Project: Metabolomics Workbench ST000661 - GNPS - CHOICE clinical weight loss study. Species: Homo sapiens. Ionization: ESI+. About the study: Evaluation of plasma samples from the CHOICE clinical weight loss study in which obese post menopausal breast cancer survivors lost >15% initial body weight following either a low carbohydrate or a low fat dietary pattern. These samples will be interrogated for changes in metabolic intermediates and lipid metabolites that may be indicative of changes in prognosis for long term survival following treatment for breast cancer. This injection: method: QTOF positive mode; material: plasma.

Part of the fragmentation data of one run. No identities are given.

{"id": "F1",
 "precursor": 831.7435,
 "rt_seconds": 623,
 "mz": [831.7373, 575.5038, 551.5068, 549.4820, 577.5174, 813.7529, 813.7191, 184.0739, 549.5019, 313.2708, 341.1760, 603.5173, 71.0905, 602.5156],
 "RelativeIntensity": [100, 26, 16, 15, 15, 9, 5, 5, 5, 4, 2, 2, 1, 1]}

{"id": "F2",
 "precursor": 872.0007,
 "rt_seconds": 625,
 "mz": [601.5245, 574.4842, 868.7483, 614.6105, 264.2657, 262.2513, 615.6243, 575.5076, 573.4722, 869.1079, 588.5894, 567.5222, 237.2385, 591.5265, 586.4848, 576.5046, 288.2640, 266.2712, 327.2843, 265.2755, 263.2564, 587.6007, 586.5959, 577.5127, 545.4807, 236.2324, 854.7321, 263.2667],
 "RelativeIntensity": [100, 66, 60, 37, 34, 26, 23, 22, 22, 22, 18, 18, 17, 16, 14, 13, 13, 12, 10, 9, 9, 9, 9, 9, 9, 9, 8, 6]}

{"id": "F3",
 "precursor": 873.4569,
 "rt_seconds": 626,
 "mz": [575.5037, 577.5195, 601.5112, 601.5378, 603.5305, 871.7735, 576.5148, 313.2729, 239.2370, 599.5070, 599.5795],
 "RelativeIntensity": [100, 83, 47, 27, 22, 10, 8, 8, 4, 3, 3]}

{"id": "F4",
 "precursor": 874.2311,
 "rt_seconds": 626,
 "mz": [575.5021, 601.5184, 577.5166, 857.7621, 603.5324, 839.7444, 573.4848, 871.9994, 263.2374, 602.5184, 576.5025, 578.5187, 579.5366, 578.1360, 573.7076, 872.0443, 339.2879, 245.2250],
 "RelativeIntensity": [100, 88, 80, 25, 20, 7, 5, 5, 4, 4, 3, 3, 3, 3, 3, 2, 2, 2]}

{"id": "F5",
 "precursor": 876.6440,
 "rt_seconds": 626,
 "mz": [577.5116, 576.5076, 602.5228, 603.5261, 578.5215, 579.5258, 575.5029, 601.5196, 859.7665, 605.5396, 604.5369, 858.7614, 263.2373, 874.0135, 574.4924, 265.2514, 841.7548, 339.2868, 264.2395, 314.2781, 340.2937, 313.2729],
 "RelativeIntensity": [100, 89, 87, 87, 83, 65, 36, 32, 20, 11, 11, 6, 4, 3, 3, 3, 3, 3, 3, 2, 2, 2]}

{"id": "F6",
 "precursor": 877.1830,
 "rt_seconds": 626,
 "mz": [577.5110, 603.5259, 579.5252, 576.5062, 602.5220, 578.5216, 575.5016, 859.7656, 601.5178, 605.5399, 604.5354, 841.7585, 874.0131, 263.2366, 264.2403, 340.2928, 574.4890, 339.2870, 265.2509, 313.2733, 314.2757],
 "RelativeIntensity": [100, 89, 76, 72, 68, 67, 24, 20, 18, 13, 10, 4, 3, 3, 3, 3, 2, 2, 2, 2, 2]}

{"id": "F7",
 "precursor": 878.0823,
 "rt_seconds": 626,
 "mz": [578.5168, 577.5110, 603.5259, 579.5254, 604.5290, 580.5289, 576.5054, 602.5226, 860.7700, 605.5399, 575.4998, 606.5444, 601.5181, 875.0130, 842.7559, 340.2924, 264.2420, 265.2472, 263.2354, 341.2975, 548.4764],
 "RelativeIntensity": [100, 86, 82, 78, 73, 54, 44, 37, 22, 12, 11, 11, 7, 5, 4, 3, 3, 3, 2, 2, 2]}

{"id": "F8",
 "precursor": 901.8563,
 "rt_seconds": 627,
 "mz": [602.5211, 604.5365, 601.5179, 603.5337, 884.7777, 600.5067, 628.5379, 599.5029, 578.5222, 577.5181, 627.5341, 866.7686, 606.5522, 576.5068, 898.9431, 339.2893, 263.2368, 265.2524, 575.5019, 605.5506, 340.2935, 264.2404, 630.5535, 289.2520],
 "RelativeIntensity": [100, 80, 75, 60, 53, 34, 22, 20, 17, 11, 11, 9, 6, 6, 6, 5, 5, 4, 4, 4, 3, 2, 2, 2]}

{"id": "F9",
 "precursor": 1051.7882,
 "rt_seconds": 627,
 "mz": [602.5214, 604.5349, 601.5174, 603.5337, 600.5058, 628.5344, 195.0364, 578.5191, 599.4995, 1051.7816, 577.5206, 884.7782, 627.5297, 576.5030, 339.2880, 265.2521, 263.2361, 340.2969, 606.5617, 605.5443, 266.2511, 264.2406, 866.7615, 606.5414, 319.2599, 901.8081, 337.2735, 245.2273],
 "RelativeIntensity": [100, 89, 84, 66, 40, 26, 25, 23, 20, 16, 13, 12, 11, 9, 8, 8, 7, 6, 5, 5, 5, 4, 4, 3, 3, 3, 3, 3]}

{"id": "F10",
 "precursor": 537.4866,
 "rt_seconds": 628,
 "mz": [537.4882, 281.0576, 535.8196, 221.0875, 342.0272, 71.0897],
 "RelativeIntensity": [100, 14, 11, 4, 3, 3]}

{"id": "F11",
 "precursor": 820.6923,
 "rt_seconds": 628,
 "mz": [820.6947, 626.9881, 369.3536, 547.4667, 549.5007, 547.4963, 165.0881, 521.4562, 184.0717, 575.5075, 549.4836, 121.1027, 161.1322, 219.2101],
 "RelativeIntensity": [100, 8, 7, 6, 3, 3, 3, 2, 2, 2, 2, 1, 1, 1]}

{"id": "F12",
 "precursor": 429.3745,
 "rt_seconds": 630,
 "mz": [429.3736, 165.0912, 235.0717, 371.0492, 193.0197, 195.0366, 163.1100, 149.0998, 95.0866, 116.9676, 177.0871, 371.0729, 205.1190, 191.1077, 176.0801, 157.0010],
 "RelativeIntensity": [100, 30, 25, 22, 10, 6, 4, 3, 3, 2, 2, 2, 1, 1, 1, 1]}

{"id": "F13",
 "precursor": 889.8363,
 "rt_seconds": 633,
 "mz": [590.5197, 592.5374, 602.5181, 589.5176, 591.5320, 871.8639, 601.5172, 604.5356, 616.5369, 576.5065, 872.7834, 603.5388, 575.5031, 615.5316, 578.5204, 588.5048, 618.5565, 854.7743, 263.2338, 587.5016, 265.2632, 607.6212, 564.5106, 565.5225, 339.2878, 577.5183, 615.6187, 566.5221],
 "RelativeIntensity": [100, 75, 68, 49, 39, 31, 27, 23, 22, 18, 17, 14, 11, 10, 9, 5, 5, 5, 5, 5, 4, 4, 4, 4, 3, 3, 3, 3]}

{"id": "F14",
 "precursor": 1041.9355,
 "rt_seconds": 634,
 "mz": [1041.9379, 883.7658, 369.3517, 957.7998, 957.7673, 881.7570, 577.5465, 1023.8397, 195.0323, 369.3832, 183.0745, 577.5092, 999.8253, 675.5035, 147.1140],
 "RelativeIntensity": [100, 47, 23, 16, 14, 9, 5, 5, 3, 3, 3, 2, 2, 1, 1]}

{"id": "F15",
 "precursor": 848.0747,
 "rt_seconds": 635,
 "mz": [550.4897, 548.5016, 591.5394, 577.5146, 576.4998, 575.4957, 565.5297, 574.4931, 787.6769, 573.4860, 549.4613, 547.4759, 550.5217, 602.5262, 575.5316, 565.5045, 548.4599, 237.2328, 579.8730, 576.5320, 549.4811],
 "RelativeIntensity": [100, 58, 56, 36, 36, 36, 27, 22, 21, 18, 18, 17, 14, 14, 9, 9, 9, 9, 4, 4, 4]}

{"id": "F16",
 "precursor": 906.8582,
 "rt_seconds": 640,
 "mz": [606.5449, 607.5519, 605.5400, 604.5316, 608.5637, 609.5667, 603.5269, 577.5093, 576.5083, 633.5753, 632.5704, 889.8053, 575.5044, 631.5618, 602.5251, 635.5853, 581.5381, 580.5340, 579.5297, 634.5852, 903.9571, 871.7973, 578.5146],
 "RelativeIntensity": [100, 99, 95, 73, 57, 43, 38, 32, 30, 27, 24, 16, 10, 9, 8, 7, 6, 4, 4, 4, 3, 3, 3]}

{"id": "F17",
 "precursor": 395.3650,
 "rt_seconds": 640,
 "mz": [395.3676, 161.1335, 201.0452, 137.1311, 95.0832, 147.1150, 293.0005, 271.2422, 256.9007, 135.1183],
 "RelativeIntensity": [100, 29, 12, 9, 5, 4, 4, 4, 4, 3]}

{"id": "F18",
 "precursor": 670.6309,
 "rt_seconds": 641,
 "mz": [371.3595, 370.3535, 372.3606, 373.3610, 670.6215, 303.2319, 373.3333, 369.3477, 369.3558, 371.3830, 162.1363, 148.1188, 216.1831, 151.1384, 149.1196, 137.1336, 136.1278, 122.1046, 372.3814],
 "RelativeIntensity": [100, 75, 61, 23, 21, 12, 6, 6, 6, 4, 4, 4, 3, 3, 3, 2, 2, 2, 2]}

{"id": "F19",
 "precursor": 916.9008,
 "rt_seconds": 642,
 "mz": [617.5496, 603.5334, 619.5641, 629.5500, 589.5161, 899.8004, 601.5180, 591.5330, 631.5632, 615.5330, 634.6495, 643.5664],
 "RelativeIntensity": [100, 49, 13, 12, 10, 9, 8, 8, 6, 4, 4, 2]}

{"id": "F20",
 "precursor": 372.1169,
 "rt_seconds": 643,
 "mz": [356.0717, 195.0362, 116.9700, 330.0107, 196.0380, 117.9755, 245.2176, 217.1890, 219.2072, 312.0062, 249.2498, 162.1360, 354.0489, 268.0111, 148.1205, 135.1125, 203.1763, 190.1652, 258.2285, 163.1447, 121.0919, 110.1061, 67.0593],
 "RelativeIntensity": [100, 97, 97, 75, 64, 55, 54, 40, 34, 32, 29, 26, 26, 22, 22, 21, 20, 19, 15, 12, 10, 5, 4]}

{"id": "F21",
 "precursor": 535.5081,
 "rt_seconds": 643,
 "mz": [535.5048, 183.1195, 57.0760, 195.0377],
 "RelativeIntensity": [100, 13, 4, 3]}

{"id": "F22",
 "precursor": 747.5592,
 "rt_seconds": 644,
 "mz": [747.5587, 369.3552, 319.1912, 379.2146, 379.2866, 329.2495, 319.2109, 133.1041, 697.6136, 184.0694, 119.0896, 147.1204],
 "RelativeIntensity": [100, 44, 37, 15, 9, 8, 8, 4, 3, 2, 2, 1]}

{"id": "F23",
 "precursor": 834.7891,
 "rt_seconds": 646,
 "mz": [561.5237, 537.5200, 834.7913, 184.0726, 535.5059, 575.5062, 577.5120, 589.5566, 563.5178, 563.5358, 817.6122, 577.6177, 575.5549, 561.4825, 774.5874, 537.5414, 535.4490, 465.5068, 591.5343, 578.5283, 563.5602, 535.4750],
 "RelativeIntensity": [100, 76, 56, 45, 40, 24, 21, 16, 14, 14, 10, 9, 9, 6, 5, 4, 4, 4, 2, 2, 2, 2]}

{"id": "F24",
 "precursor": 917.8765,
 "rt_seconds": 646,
 "mz": [618.5520, 605.5479, 579.5306, 577.5156, 604.5352, 617.5480, 603.5326, 899.8952, 620.5684, 616.5370, 602.5195, 900.8111, 619.5631, 630.5523, 644.5695, 592.5438, 859.7421, 615.5349, 265.2500, 551.5005, 601.5169, 590.5206, 606.5542, 857.7171, 576.5046, 239.2338, 635.6534, 591.5280],
 "RelativeIntensity": [100, 66, 58, 58, 53, 44, 28, 25, 24, 21, 12, 11, 11, 10, 9, 9, 8, 8, 8, 7, 7, 7, 6, 6, 6, 5, 5, 5]}

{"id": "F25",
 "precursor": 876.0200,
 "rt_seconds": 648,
 "mz": [602.5208, 578.5197, 576.5079, 575.5012, 577.5193, 601.5175, 858.7625, 604.5288, 603.5374, 857.7054, 314.2791, 616.5630, 590.5831, 339.2860, 858.8130, 547.3456, 575.5447, 632.5746, 574.4831, 338.2735],
 "RelativeIntensity": [100, 93, 89, 49, 41, 40, 19, 14, 12, 6, 5, 4, 3, 3, 3, 3, 3, 3, 3, 3]}

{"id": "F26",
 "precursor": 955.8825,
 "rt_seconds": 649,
 "mz": [634.5826, 605.5463, 603.5319, 633.5801, 938.8235, 631.5622, 654.5522, 628.5396, 656.5680, 577.5195, 607.5695, 287.2377, 626.5199, 265.2521, 653.5486, 655.5623, 269.2246, 627.5303, 341.3046, 625.5157, 203.1779, 339.2896, 288.2392, 632.5627, 602.5261, 367.3212, 873.7762, 952.8042],
 "RelativeIntensity": [100, 88, 78, 47, 33, 29, 27, 22, 18, 16, 15, 13, 12, 10, 10, 10, 8, 8, 8, 7, 7, 7, 6, 5, 5, 5, 5, 4]}

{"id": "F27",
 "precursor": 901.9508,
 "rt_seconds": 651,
 "mz": [602.5218, 604.5403, 898.7993, 601.5223, 603.5368, 600.5155, 884.7615, 628.5422, 898.9579, 616.5555, 627.5446, 884.8285, 884.7957, 600.6041, 265.2589, 578.5308, 614.5240, 339.2888, 337.2755, 866.7592, 602.5637, 263.2433],
 "RelativeIntensity": [100, 60, 57, 47, 25, 18, 14, 13, 11, 10, 9, 8, 6, 4, 4, 4, 3, 3, 3, 3, 2, 2]}

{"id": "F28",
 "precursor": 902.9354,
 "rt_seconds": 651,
 "mz": [603.5328, 629.5515, 577.5189, 605.5462, 601.5182, 885.7921, 549.4902, 602.5230, 631.5643, 604.5258],
 "RelativeIntensity": [100, 17, 15, 14, 13, 5, 4, 4, 2, 2]}

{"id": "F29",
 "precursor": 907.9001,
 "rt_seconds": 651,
 "mz": [608.5655, 607.5594, 578.5214, 634.5837, 606.5475, 605.5406, 577.5161, 633.5792, 604.5369, 59.0647, 609.5711, 890.8223, 610.5715, 603.5374, 632.5742, 636.6018, 579.5244, 904.9493, 580.5261],
 "RelativeIntensity": [100, 76, 71, 64, 57, 43, 40, 28, 19, 7, 5, 5, 5, 4, 3, 3, 3, 3, 2]}

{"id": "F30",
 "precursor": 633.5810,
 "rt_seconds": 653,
 "mz": [633.5800, 265.0067, 265.2690, 264.2686, 247.2378, 109.1033],
 "RelativeIntensity": [100, 8, 5, 3, 2, 2]}

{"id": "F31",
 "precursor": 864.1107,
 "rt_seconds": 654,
 "mz": [590.5583, 564.5440, 589.5543, 563.5397, 578.5233, 846.7946, 577.5229, 846.8223, 604.5372, 592.5779, 579.5322, 576.5163],
 "RelativeIntensity": [100, 98, 50, 41, 23, 20, 14, 7, 6, 3, 3, 2]}

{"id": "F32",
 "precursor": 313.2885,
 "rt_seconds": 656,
 "mz": [313.2889, 91.0564, 149.1418, 149.0232, 135.1140, 235.1982, 105.0723],
 "RelativeIntensity": [100, 24, 21, 14, 12, 8, 5]}

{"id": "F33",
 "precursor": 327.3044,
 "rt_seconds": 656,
 "mz": [327.3066, 233.0377, 173.1349, 245.2284, 271.2351, 266.9854, 224.9795, 135.1184, 59.0677, 187.1464, 139.1602, 119.0845],
 "RelativeIntensity": [100, 24, 22, 13, 10, 7, 6, 4, 3, 3, 3, 2]}

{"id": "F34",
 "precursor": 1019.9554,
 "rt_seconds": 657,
 "mz": [1019.9512, 369.3511, 737.6987, 619.5634, 918.7887, 617.5585, 135.1169, 147.1182, 603.5430, 287.2693, 651.6096, 621.5923],
 "RelativeIntensity": [100, 47, 5, 3, 2, 2, 1, 1, 1, 1, 1, 1]}

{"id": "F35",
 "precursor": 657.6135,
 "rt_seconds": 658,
 "mz": [657.6126, 289.2688, 369.3506, 640.4254, 310.0438, 655.5496, 351.1293, 655.5027, 161.1293, 281.0142, 149.1342, 147.1290],
 "RelativeIntensity": [100, 16, 12, 6, 5, 5, 3, 2, 2, 2, 2, 1]}

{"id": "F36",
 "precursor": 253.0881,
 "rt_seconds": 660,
 "mz": [195.0368, 116.9684, 59.0646, 134.9802, 114.9535, 152.9903],
 "RelativeIntensity": [100, 90, 46, 7, 4, 3]}

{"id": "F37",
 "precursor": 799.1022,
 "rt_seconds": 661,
 "mz": [411.0467, 217.0181, 605.0758, 799.1041, 587.0524, 587.0728, 393.0376, 781.0816],
 "RelativeIntensity": [100, 59, 29, 18, 7, 5, 5, 3]}

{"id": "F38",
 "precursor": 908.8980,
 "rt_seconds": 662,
 "mz": [607.5597, 606.5528, 579.5321, 609.5709, 635.5933, 608.5688, 605.5494, 634.5837, 578.5223, 633.5791],
 "RelativeIntensity": [100, 59, 39, 34, 33, 30, 24, 5, 4, 3]}

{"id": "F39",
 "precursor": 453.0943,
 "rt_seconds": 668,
 "mz": [259.0648, 217.0168, 453.0915],
 "RelativeIntensity": [100, 48, 32]}

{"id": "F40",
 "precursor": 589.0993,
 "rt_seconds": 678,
 "mz": [395.0733, 201.0432, 589.1036, 528.8923, 395.0982, 140.9857],
 "RelativeIntensity": [100, 49, 24, 9, 6, 3]}

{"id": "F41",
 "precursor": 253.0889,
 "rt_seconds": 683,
 "mz": [195.0356, 116.9683, 59.0643, 253.0879, 134.9794, 114.9534, 152.9885, 193.0030],
 "RelativeIntensity": [100, 85, 35, 10, 6, 4, 4, 3]}

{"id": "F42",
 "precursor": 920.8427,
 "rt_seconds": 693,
 "mz": [623.5738, 920.8451, 369.3534, 647.5728, 647.5937, 575.5221, 367.3320, 855.6772, 189.1591],
 "RelativeIntensity": [100, 79, 9, 8, 7, 2, 2, 2, 2]}

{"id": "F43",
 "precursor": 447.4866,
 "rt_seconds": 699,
 "mz": [431.0878, 343.0193, 447.4903, 195.0342, 341.0209, 371.0688, 429.0936, 253.0843, 253.1443, 253.1632, 116.9667, 389.0656, 342.0248, 326.9872, 327.2839, 111.1209, 431.1224, 73.0510, 149.0216, 289.1667, 69.0711, 83.0889, 364.2465, 57.0755, 259.0633, 237.0777, 207.0338, 71.0883],
 "RelativeIntensity": [100, 80, 65, 60, 46, 26, 26, 26, 24, 24, 20, 19, 18, 18, 18, 17, 15, 15, 14, 13, 12, 11, 9, 9, 8, 8, 7, 6]}

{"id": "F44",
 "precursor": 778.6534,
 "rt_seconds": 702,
 "mz": [743.6228, 778.6561, 473.3247, 221.0457, 725.6044, 193.0147, 761.6416, 237.0432, 761.6194, 725.5679, 461.2900, 719.4673, 489.3254, 303.2368, 693.5556, 304.2358, 473.3793],
 "RelativeIntensity": [100, 98, 35, 23, 22, 11, 10, 9, 8, 6, 6, 6, 6, 5, 3, 3, 3]}

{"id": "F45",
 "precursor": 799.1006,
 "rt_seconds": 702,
 "mz": [411.0456, 217.0172, 605.0753, 799.1042, 587.0522, 781.7814, 781.0788, 393.0383],
 "RelativeIntensity": [100, 48, 26, 14, 5, 3, 3, 2]}

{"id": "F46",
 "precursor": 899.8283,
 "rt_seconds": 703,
 "mz": [899.8389, 602.5181, 600.5083, 601.5168, 599.5043, 600.5342, 882.7499, 882.7814, 896.8258, 705.5441, 705.4987, 626.5999, 626.5320, 237.0812, 577.5138, 217.0141, 578.5258, 881.7411, 626.5214, 351.1349, 604.5509, 339.2940, 881.4332, 864.7485, 751.8002, 177.1122],
 "RelativeIntensity": [100, 8, 5, 4, 3, 3, 3, 2, 2, 2, 1, 1, 1, 1, 1, 1, 1, 1, 1, 1, 1, 1, 1, 1, 1, 1]}

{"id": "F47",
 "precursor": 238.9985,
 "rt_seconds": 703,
 "mz": [239.0008, 197.0409, 116.9694, 163.0759, 105.0356, 197.1009, 117.9687, 59.0557, 195.0329],
 "RelativeIntensity": [100, 45, 25, 23, 17, 11, 5, 5, 5]}

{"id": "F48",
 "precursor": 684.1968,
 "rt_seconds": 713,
 "mz": [684.2040, 429.0912, 341.0187, 489.9521, 453.9786, 488.9510, 355.0728, 427.0153, 195.0365, 579.9762, 489.9773, 629.9886, 221.0849, 625.9987, 621.0424, 519.9937, 207.0373, 450.9750, 267.0021, 116.9659, 452.9737, 377.0748, 195.0564, 296.0101, 624.0369, 624.0615, 598.9404, 147.0710],
 "RelativeIntensity": [100, 37, 24, 23, 20, 19, 18, 13, 13, 11, 10, 9, 6, 6, 6, 5, 5, 5, 4, 4, 4, 3, 3, 3, 3, 3, 3, 2]}

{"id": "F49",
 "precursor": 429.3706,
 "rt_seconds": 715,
 "mz": [429.3729, 165.0914, 371.0539, 235.0665, 195.0351, 193.0204, 116.9678, 237.0844, 177.0915, 329.0122, 411.3637, 401.3410, 193.0589, 205.1209, 156.9992, 341.0168, 235.1026, 149.0956, 163.1111, 371.1664, 219.1386, 353.0426, 175.1115, 268.9480, 191.1078, 370.9544, 303.2337, 215.1393],
 "RelativeIntensity": [100, 29, 23, 20, 15, 9, 5, 4, 4, 4, 4, 4, 4, 3, 3, 3, 2, 2, 2, 2, 2, 2, 2, 2, 2, 2, 2, 1]}

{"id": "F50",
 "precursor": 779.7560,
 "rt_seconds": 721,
 "mz": [779.7612, 744.6236, 743.4576, 221.0482, 474.3316, 762.6341, 473.3288, 726.6130, 222.0485, 462.2940, 492.3361, 461.2860, 193.0168, 305.2469],
 "RelativeIntensity": [100, 20, 4, 3, 3, 3, 2, 2, 2, 1, 1, 1, 1, 1]}

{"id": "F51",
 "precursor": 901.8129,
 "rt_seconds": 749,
 "mz": [901.8032, 602.5202, 604.5362, 601.5186, 603.5341, 884.7865, 841.5290, 600.5036, 621.4905, 599.5015, 340.2950, 578.5267],
 "RelativeIntensity": [100, 25, 15, 14, 6, 5, 3, 2, 2, 1, 1, 1]}
